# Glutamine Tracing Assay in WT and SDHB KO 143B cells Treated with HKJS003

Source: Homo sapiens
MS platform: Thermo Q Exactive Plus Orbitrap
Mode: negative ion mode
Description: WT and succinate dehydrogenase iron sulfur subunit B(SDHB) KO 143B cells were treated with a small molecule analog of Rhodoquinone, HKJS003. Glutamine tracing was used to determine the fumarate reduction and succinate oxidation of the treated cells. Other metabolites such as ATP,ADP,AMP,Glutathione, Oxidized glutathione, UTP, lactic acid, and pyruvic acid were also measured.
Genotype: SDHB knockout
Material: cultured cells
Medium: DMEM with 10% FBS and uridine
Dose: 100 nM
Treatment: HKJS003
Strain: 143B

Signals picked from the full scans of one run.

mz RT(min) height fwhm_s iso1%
84.027 12.57 7.3e4 13 -
158.054 12.57 7.2e4 20 -
92.032 12.57 6.4e4 14 -
119.043 12.57 6.3e4 9 -
182.056 12.57 6.1e4 7 -
141.066 12.57 5.9e4 51 -
146.046 12.57 5.7e4 6 -
221.068 12.57 5.7e4 7 -
119.035 12.57 5.6e4 11 -
139.014 12.57 5.5e4 7 -
155.070 12.57 5.2e4 12 -
173.118 12.61 7.2e4 167 -
197.083 12.61 5.6e4 29 -
176.935 12.61 5.6e4 24 -
115.920 12.61 5.4e4 7 -
137.054 12.64 5.9e4 37 -
133.065 12.64 5.4e4 75 -
167.045 12.64 5.2e4 14 -
164.115 12.66 7.2e4 75 -
87.019 12.68 5.6e4 26 -
200.173 12.68 5.2e4 30 -
74.992 12.71 1.4e5 20 -
148.062 12.71 7.7e4 24 -
101.034 12.71 6.4e4 49 -
240.100 12.71 5.1e4 7 -
155.070 12.71 5.1e4 20 -
117.020 12.73 2.0e5 9 -
212.057 12.73 7.8e4 7 -
146.046 12.73 7.6e4 9 -
94.040 12.73 7.5e4 36 -
144.019 12.73 7.4e4 13 -
97.003 12.73 7.0e4 30 -
206.068 12.73 6.8e4 12 -
192.077 12.73 6.8e4 6 -
118.004 12.73 6.7e4 6 -
231.089 12.73 6.5e4 6 -
187.073 12.73 6.5e4 9 -
85.998 12.73 5.9e4 68 -
215.068 12.73 5.9e4 10 -
88.003 12.73 5.5e4 30 -
169.086 12.73 5.3e4 12 -
119.035 12.73 5.1e4 20 -
199.097 12.73 5.1e4 23 -
108.032 12.73 5.0e4 12 -
131.043 12.73 5.0e4 6 -
169.123 12.76 5.0e4 7 -
144.110 12.78 6.5e4 87 -
140.034 12.78 5.1e4 17 -
115.920 12.83 5.4e4 13 -
235.079 12.85 8.6e4 21 -
178.059 12.85 7.9e4 12 -
369.198 12.85 5.2e4 14 -
195.086 12.88 2.8e5 22 -
117.019 12.88 1.7e5 9 -
156.077 12.88 6.6e4 19 -
271.082 12.88 6.5e4 20 -
182.046 12.88 5.6e4 6 -
293.064 12.90 1.5e5 20 -
87.039 12.92 5.8e4 46 -
174.101 12.92 5.2e4 16 -
313.931 12.95 5.5e4 39 -
315.046 12.97 5.7e4 20 -
84.027 13.00 5.9e4 13 -
151.039 13.00 5.3e4 10 -
94.003 13.02 2.1e5 10 -
117.020 13.02 1.4e5 10 -
109.003 13.02 7.8e4 9 -
118.004 13.02 6.3e4 7 -
169.086 13.02 5.5e4 25 -
141.066 13.02 5.5e4 10 -
126.019 13.04 6.3e4 9 -
174.041 13.04 5.8e4 16 -
72.992 13.04 5.5e4 6 -
129.029 13.07 5.7e4 19 -
118.008 13.07 5.6e4 32 -
176.935 13.07 5.4e4 14 -
84.019 13.09 6.8e4 19 -
125.023 13.12 5.8e4 16 -
99.044 13.12 5.4e4 39 -
231.089 13.14 6.3e4 10 -
215.057 13.14 6.0e4 10 -
196.928 13.14 5.8e4 26 -
254.105 13.14 5.0e4 4 -
80.010 13.17 6.9e4 38 -
87.019 13.17 6.8e4 25 -
136.891 13.19 3.2e5 13 -
117.019 13.19 1.2e5 6 -
135.894 13.19 1.2e5 12 -
274.881 13.24 7.1e4 114 -
155.070 13.26 5.9e4 54 -
117.020 13.31 2.2e5 6 -
174.066 13.31 1.8e5 32 -
200.057 13.31 1.5e5 30 -
159.030 13.31 1.4e5 15 -
177.041 13.31 1.2e5 51 -
169.051 13.31 1.2e5 32 -
176.057 13.31 1.2e5 22 -
185.046 13.31 1.2e5 13 -
211.073 13.31 1.1e5 32 -
155.035 13.31 1.1e5 12 -
170.046 13.31 1.1e5 42 -
182.047 13.31 1.0e5 12 -
180.077 13.31 1.0e5 25 -
148.062 13.31 1.0e5 39 -
79.029 13.31 1.0e5 15 -
146.046 13.31 1.0e5 10 -
123.030 13.31 9.8e4 15 -
147.055 13.31 9.4e4 32 -
97.003 13.31 8.8e4 12 -
161.913 13.31 8.3e4 139 -
118.004 13.31 8.1e4 13 -
172.070 13.31 7.9e4 9 -
158.054 13.31 7.7e4 12 -
218.104 13.31 7.5e4 42 -
117.045 13.31 7.4e4 30 -
144.019 13.31 7.4e4 13 -
201.089 13.31 7.1e4 12 -
160.070 13.31 6.4e4 10 -
194.056 13.31 6.1e4 13 -
92.013 13.31 6.1e4 10 -
106.036 13.31 6.0e4 35 -
178.073 13.31 6.0e4 32 -
182.056 13.31 6.0e4 32 -
164.065 13.31 5.6e4 14 -
167.045 13.31 5.5e4 6 -
88.003 13.31 5.2e4 9 -
197.058 13.31 5.0e4 7 -
136.961 13.33 7.5e4 152 -
131.043 13.33 6.9e4 6 -
187.073 13.33 6.7e4 10 -
222.078 13.33 6.3e4 4 -
141.066 13.33 6.1e4 16 -
134.061 13.33 5.9e4 19 -
115.014 13.38 1.6e5 12 -
84.019 13.38 1.2e5 23 -
94.040 13.38 1.0e5 15 -
132.039 13.38 1.0e5 30 -
168.041 13.38 8.5e4 19 -
123.038 13.38 8.2e4 13 -
164.057 13.38 7.8e4 10 -
72.992 13.38 7.6e4 14 -
129.029 13.38 6.6e4 20 -
84.027 13.38 5.2e4 9 -
221.068 13.38 5.1e4 13 -
238.085 13.38 5.1e4 4 -
94.003 13.41 2.7e5 23 -
294.831 13.41 7.1e4 177 -
87.019 13.41 5.4e4 13 -
117.019 13.43 1.7e5 4 -
119.043 13.43 5.3e4 10 -
112.936 13.50 3.4e5 17 -
117.020 13.55 2.1e5 7 -
241.084 13.55 1.1e5 17 -
220.083 13.55 8.2e4 6 -
146.046 13.55 6.7e4 10 -
137.071 13.55 5.7e4 9 -
120.971 13.55 5.6e4 25 -
133.065 13.55 5.2e4 17 -
130.094 13.58 5.3e4 23 -
74.992 13.60 1.8e5 49 -
79.029 13.60 1.1e5 10 -
180.041 13.60 7.2e4 6 -
201.089 13.60 6.9e4 10 -
160.070 13.60 5.6e4 9 -
106.043 13.60 5.4e4 10 -
112.998 13.60 5.2e4 9 -
88.003 13.60 5.1e4 25 -
187.073 13.62 5.9e4 12 -
117.019 13.65 1.2e5 6 -
199.097 13.65 5.6e4 7 -
116.042 13.67 5.1e4 33 -
169.086 13.70 5.9e4 35 -
134.061 13.72 5.3e4 29 -
117.020 13.77 1.9e5 7 -
217.073 13.77 1.1e5 17 -
218.068 13.77 9.4e4 16 -
107.037 13.77 9.4e4 6 -
190.062 13.77 9.3e4 6 -
144.019 13.77 8.7e4 4 -
147.055 13.77 8.6e4 17 -
182.046 13.77 7.4e4 16 -
189.041 13.77 7.3e4 16 -
194.056 13.77 7.0e4 6 -
126.019 13.77 6.8e4 16 -
129.029 13.77 6.7e4 13 -
215.057 13.77 6.5e4 9 -
121.003 13.77 6.4e4 6 -
168.041 13.77 6.4e4 9 -
212.057 13.77 6.3e4 17 -
146.046 13.77 6.3e4 6 -
123.038 13.77 6.2e4 15 -
106.048 13.77 6.1e4 7 -
217.084 13.77 6.0e4 6 -
172.070 13.77 5.9e4 16 -
206.068 13.77 5.9e4 12 -
133.991 13.77 5.8e4 36 -
122.071 13.77 5.7e4 12 -
197.083 13.77 5.4e4 12 -
215.068 13.77 5.4e4 6 -
135.038 13.77 5.4e4 9 -
196.910 13.82 7.0e4 59 -
117.020 13.87 1.5e5 6 -
168.077 13.87 6.2e4 6 -
194.939 13.87 5.3e4 7 -
167.045 13.87 5.0e4 6 -
130.094 13.91 6.0e4 16 -
74.992 13.94 1.8e5 39 -
200.173 13.94 5.2e4 51 -
99.008 13.96 5.9e4 30 -
164.115 13.96 5.5e4 9 -
213.149 13.99 6.5e4 41 -
140.071 13.99 5.3e4 33 -
196.036 13.99 5.1e4 13 -
231.100 14.01 6.3e4 15 -
177.077 14.04 4.3e5 26 -
117.020 14.04 3.5e5 9 -
201.078 14.04 3.2e5 25 -
178.061 14.04 2.9e5 26 -
94.003 14.04 2.9e5 7 -
188.057 14.04 2.8e5 25 -
158.046 14.04 2.6e5 32 -
147.030 14.04 2.5e5 20 -
210.078 14.04 2.4e5 32 -
193.073 14.04 2.2e5 20 -
158.035 14.04 1.9e5 25 -
212.094 14.04 1.8e5 32 -
191.093 14.04 1.6e5 32 -
232.084 14.04 1.5e5 19 -
177.041 14.04 1.5e5 32 -
118.004 14.04 1.4e5 9 -
123.030 14.04 1.4e5 10 -
180.077 14.04 1.3e5 12 -
219.088 14.04 1.3e5 42 -
143.036 14.04 1.3e5 32 -
189.041 14.04 1.3e5 15 -
185.046 14.04 1.3e5 20 -
155.036 14.04 1.1e5 25 -
182.056 14.04 1.1e5 10 -
97.003 14.04 1.1e5 16 -
220.084 14.04 1.1e5 8 -
207.088 14.04 1.0e5 16 -
147.055 14.04 1.0e5 25 -
146.046 14.04 9.9e4 17 -
212.057 14.04 9.9e4 42 -
227.068 14.04 9.7e4 6 -
119.035 14.04 9.7e4 9 -
123.038 14.04 9.5e4 22 -
124.014 14.04 9.5e4 7 -
215.093 14.04 9.1e4 25 -
217.084 14.04 9.0e4 10 -
187.073 14.04 9.0e4 9 -
182.047 14.04 8.8e4 25 -
163.050 14.04 8.5e4 13 -
180.041 14.04 8.4e4 17 -
215.068 14.04 8.3e4 25 -
176.065 14.04 8.3e4 17 -
144.019 14.04 8.2e4 25 -
216.052 14.04 8.0e4 6 -
178.073 14.04 8.0e4 14 -
160.070 14.04 7.9e4 13 -
135.038 14.04 7.9e4 14 -
194.056 14.04 7.9e4 25 -
206.068 14.04 7.8e4 14 -
149.082 14.04 7.8e4 17 -
188.046 14.04 7.3e4 16 -
141.066 14.04 7.2e4 41 -
197.058 14.04 7.1e4 13 -
186.067 14.04 7.1e4 23 -
106.036 14.04 7.1e4 20 -
164.057 14.04 6.9e4 20 -
221.068 14.04 6.8e4 10 -
122.071 14.04 6.7e4 14 -
121.003 14.04 6.6e4 13 -
192.089 14.04 6.4e4 16 -
235.084 14.04 6.3e4 6 -
203.076 14.04 6.1e4 6 -
122.054 14.04 6.0e4 7 -
207.052 14.04 5.9e4 6 -
188.082 14.04 5.7e4 9 -
93.045 14.04 5.5e4 17 -
92.013 14.04 5.5e4 7 -
181.051 14.04 5.4e4 10 -
223.083 14.04 5.4e4 6 -
186.041 14.04 5.4e4 15 -
254.105 14.04 5.3e4 13 -
238.085 14.04 5.0e4 6 -
228.089 14.06 2.6e5 19 -
76.003 14.06 2.4e5 10 -
156.056 14.06 1.8e5 23 -
142.040 14.06 1.7e5 25 -
89.013 14.06 1.7e5 25 -
226.073 14.06 1.5e5 19 -
149.035 14.06 1.5e5 42 -
79.029 14.06 1.2e5 19 -
170.046 14.06 1.2e5 32 -
174.041 14.06 1.1e5 22 -
259.095 14.06 9.8e4 12 -
164.065 14.06 9.7e4 16 -
158.054 14.06 9.4e4 23 -
192.077 14.06 9.1e4 15 -
256.085 14.06 8.8e4 13 -
258.100 14.06 8.7e4 7 -
181.072 14.06 8.3e4 10 -
167.045 14.06 8.2e4 7 -
108.032 14.06 8.0e4 9 -
201.089 14.06 8.0e4 32 -
215.057 14.06 7.9e4 25 -
129.029 14.06 7.7e4 46 -
234.100 14.06 7.6e4 10 -
137.071 14.06 7.4e4 13 -
119.043 14.06 7.4e4 13 -
106.048 14.06 7.4e4 16 -
95.060 14.06 7.2e4 44 -
96.044 14.06 7.1e4 45 -
72.992 14.06 6.9e4 7 -
197.083 14.06 6.7e4 23 -
156.041 14.06 6.6e4 13 -
168.077 14.06 6.4e4 6 -
123.067 14.06 6.1e4 7 -
238.073 14.06 6.1e4 10 -
140.034 14.06 6.1e4 49 -
121.032 14.06 6.1e4 15 -
121.059 14.06 6.0e4 16 -
199.098 14.06 5.8e4 26 -
133.065 14.06 5.7e4 38 -
131.043 14.06 5.7e4 7 -
233.068 14.06 5.6e4 6 -
165.066 14.06 5.6e4 15 -
88.003 14.06 5.4e4 44 -
136.891 14.08 2.4e5 10 -
153.091 14.11 7.2e4 220 -
150.001 14.13 5.4e4 9 -
136.949 14.16 9.0e4 233 -
169.086 14.16 5.3e4 58 -
132.031 14.16 5.1e4 7 -
216.853 14.18 1.4e5 194 -
87.039 14.18 5.3e4 15 -
125.023 14.18 5.1e4 13 -
117.020 14.20 1.8e5 10 -
122.071 14.20 5.7e4 7 -
206.068 14.20 5.4e4 7 -
119.043 14.20 5.0e4 7 -
164.115 14.23 6.5e4 52 -
155.070 14.28 6.3e4 58 -
72.992 14.30 6.3e4 10 -
187.081 14.30 5.1e4 13 -
101.018 14.33 6.2e4 81 -
106.036 14.33 6.0e4 13 -
127.039 14.33 5.4e4 17 -
117.020 14.42 2.7e5 17 -
243.100 14.42 1.3e5 16 -
220.084 14.42 1.1e5 3 -
230.068 14.42 9.8e4 16 -
186.067 14.42 7.6e4 13 -
197.083 14.42 7.5e4 6 -
222.078 14.42 7.3e4 4 -
160.070 14.42 7.2e4 9 -
122.071 14.42 7.1e4 12 -
149.071 14.42 6.8e4 7 -
215.057 14.42 6.6e4 16 -
197.058 14.42 6.5e4 6 -
121.059 14.42 6.2e4 15 -
216.052 14.42 6.1e4 12 -
268.096 14.42 6.0e4 4 -
231.100 14.42 6.0e4 9 -
119.043 14.42 6.0e4 10 -
112.003 14.42 5.7e4 26 -
123.066 14.42 5.7e4 9 -
245.079 14.42 5.4e4 4 -
137.071 14.42 5.4e4 13 -
281.116 14.42 5.1e4 7 -
187.073 14.45 8.2e4 20 -
163.050 14.45 6.2e4 9 -
186.042 14.45 5.9e4 9 -
154.959 14.47 5.3e4 46 -
215.068 14.47 5.1e4 10 -
131.043 14.49 6.0e4 9 -
140.071 14.49 5.7e4 12 -
124.014 14.49 5.4e4 6 -
109.003 14.52 7.3e4 26 -
167.045 14.52 6.0e4 28 -
162.893 14.54 6.4e4 10 -
150.001 14.54 5.6e4 38 -
133.991 14.54 5.5e4 13 -
130.094 14.57 5.9e4 55 -
98.966 14.62 6.3e4 23 -
215.068 14.66 5.4e4 6 -
124.014 14.69 5.0e4 6 -
136.891 14.71 4.0e5 6 -
87.039 14.71 6.4e4 45 -
188.094 14.74 1.3e5 10 -
106.036 14.74 8.6e4 22 -
180.041 14.74 8.6e4 12 -
186.067 14.74 8.5e4 36 -
197.057 14.74 8.5e4 12 -
160.070 14.74 8.4e4 48 -
217.084 14.74 8.3e4 10 -
176.065 14.74 8.2e4 10 -
186.041 14.74 7.4e4 10 -
131.043 14.74 7.3e4 7 -
